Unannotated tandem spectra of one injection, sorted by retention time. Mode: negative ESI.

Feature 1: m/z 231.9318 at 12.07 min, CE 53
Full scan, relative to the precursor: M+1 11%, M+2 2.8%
59.0137:552 60.0171:195 60.0751:81 63.9904:66 72.0176:195 80.9656:999 81.9651:145 83.0381:85 90.0291:89 91.9912:135 99.9270:662 115.9221:109 150.0510:114

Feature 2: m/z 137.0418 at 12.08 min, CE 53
74.0243:222 92.0482:999 93.0355:192 137.0421:342

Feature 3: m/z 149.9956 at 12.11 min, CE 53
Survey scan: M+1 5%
57.9706:303 91.9891:429 91.9937:559 106.0051:438 149.9961:999

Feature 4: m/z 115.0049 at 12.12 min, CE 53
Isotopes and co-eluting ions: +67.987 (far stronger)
71.0141:537 91.9913:999 107.9768:386 111.9607:327

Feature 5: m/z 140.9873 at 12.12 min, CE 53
51.3146:815 51.8215:723 56.9383:812 80.7591:999 117.1355:865 122.7850:864

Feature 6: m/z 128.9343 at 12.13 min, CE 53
53.9904:160 74.0524:160 84.9437:999 91.9881:196 91.9929:515

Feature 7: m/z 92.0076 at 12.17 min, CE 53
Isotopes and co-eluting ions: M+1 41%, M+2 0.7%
53.8008:866 55.7368:825 69.0043:999 71.2307:902

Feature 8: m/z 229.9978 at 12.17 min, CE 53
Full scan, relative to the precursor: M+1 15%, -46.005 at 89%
61.9886:106 68.9958:999 69.9992:359 91.9901:80 99.0784:69 112.9874:206 113.9904:184 121.1075:59 159.9610:65 183.0288:67 183.9937:90 225.7806:69

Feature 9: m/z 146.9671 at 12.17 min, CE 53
52.4510:16 57.1111:18 57.3327:19 58.1812:19 61.9883:999 91.9916:47 122.5263:24 124.4210:21

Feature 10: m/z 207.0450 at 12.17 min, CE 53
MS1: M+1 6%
64.9746:434 73.0297:855 78.0222:480 88.9299:517 91.9930:999 181.9177:538

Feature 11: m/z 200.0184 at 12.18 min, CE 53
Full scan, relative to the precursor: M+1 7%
56.0515:397 71.0139:674 88.0410:887 88.1049:425 91.9910:874 132.0316:999

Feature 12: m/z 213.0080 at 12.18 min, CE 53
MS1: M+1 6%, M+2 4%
52.1947:96 59.0138:131 62.3618:95 69.5405:114 73.8720:99 80.9656:999 81.7060:123 139.4551:109

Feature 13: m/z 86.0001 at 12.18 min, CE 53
52.6599:117 53.1265:126 61.4786:127 63.4268:127 86.0002:999

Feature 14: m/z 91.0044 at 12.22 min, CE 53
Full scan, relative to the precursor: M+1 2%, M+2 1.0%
57.2226:999 65.2896:882 65.5457:769

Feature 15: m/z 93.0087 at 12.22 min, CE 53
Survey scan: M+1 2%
50.9146:395 65.0146:783 93.0102:999

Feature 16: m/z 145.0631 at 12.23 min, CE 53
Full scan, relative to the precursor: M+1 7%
74.0253:333 80.9962:374 91.9895:554 101.0731:500 145.0636:999

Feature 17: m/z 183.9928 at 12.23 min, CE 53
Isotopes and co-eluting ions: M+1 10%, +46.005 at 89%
68.9958:999 69.9992:454 72.9283:59 87.1075:75 91.9913:80 112.9871:104 113.9908:255

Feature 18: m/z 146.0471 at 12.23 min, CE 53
61.9884:358 91.9896:999 102.0574:610 128.0369:432 146.0467:294

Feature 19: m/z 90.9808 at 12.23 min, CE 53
56.6838:898 58.5731:872 66.0993:837 87.9802:999

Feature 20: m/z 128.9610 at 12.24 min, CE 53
50.8518:87 53.3920:97 84.9436:999 121.4093:161

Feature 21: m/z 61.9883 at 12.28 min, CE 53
61.9883:999

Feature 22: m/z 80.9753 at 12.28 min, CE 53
50.9714:893 51.5511:921 57.1811:800 58.4495:968 62.2775:793 65.3455:999

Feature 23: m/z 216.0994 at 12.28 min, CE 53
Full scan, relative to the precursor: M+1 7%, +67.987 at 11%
53.9213:165 59.8917:182 82.9378:161 88.0410:999 91.9921:241 188.9841:216 189.1327:203 216.1033:227

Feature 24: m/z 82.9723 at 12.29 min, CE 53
51.5175:872 51.7212:857 56.6406:853 63.7244:999

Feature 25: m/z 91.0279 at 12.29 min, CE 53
52.5797:802 56.9343:776 64.7687:837 66.1715:809 68.3609:835 70.4831:864 75.2845:929 80.0375:948 80.1253:999

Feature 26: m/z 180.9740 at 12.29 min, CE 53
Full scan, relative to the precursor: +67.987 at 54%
59.9368:764 71.2656:796 100.5645:803 131.5283:769 132.2039:999 158.2366:856 172.1130:996

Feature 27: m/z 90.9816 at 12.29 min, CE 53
68.5977:999 74.9037:904

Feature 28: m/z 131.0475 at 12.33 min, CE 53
51.1893:517 56.4615:542 59.7130:456 70.0299:543 72.2658:515 76.7401:575 80.9665:481 113.0376:999

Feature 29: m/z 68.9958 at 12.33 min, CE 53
69.0097:999

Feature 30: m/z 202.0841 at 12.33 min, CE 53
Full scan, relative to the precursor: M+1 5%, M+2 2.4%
58.0299:154 62.0703:143 82.0686:171 88.0412:999 91.9913:351 113.0372:364 152.0661:166

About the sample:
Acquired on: Thermo Q Exactive Orbitrap
Run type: pooled QC
Sample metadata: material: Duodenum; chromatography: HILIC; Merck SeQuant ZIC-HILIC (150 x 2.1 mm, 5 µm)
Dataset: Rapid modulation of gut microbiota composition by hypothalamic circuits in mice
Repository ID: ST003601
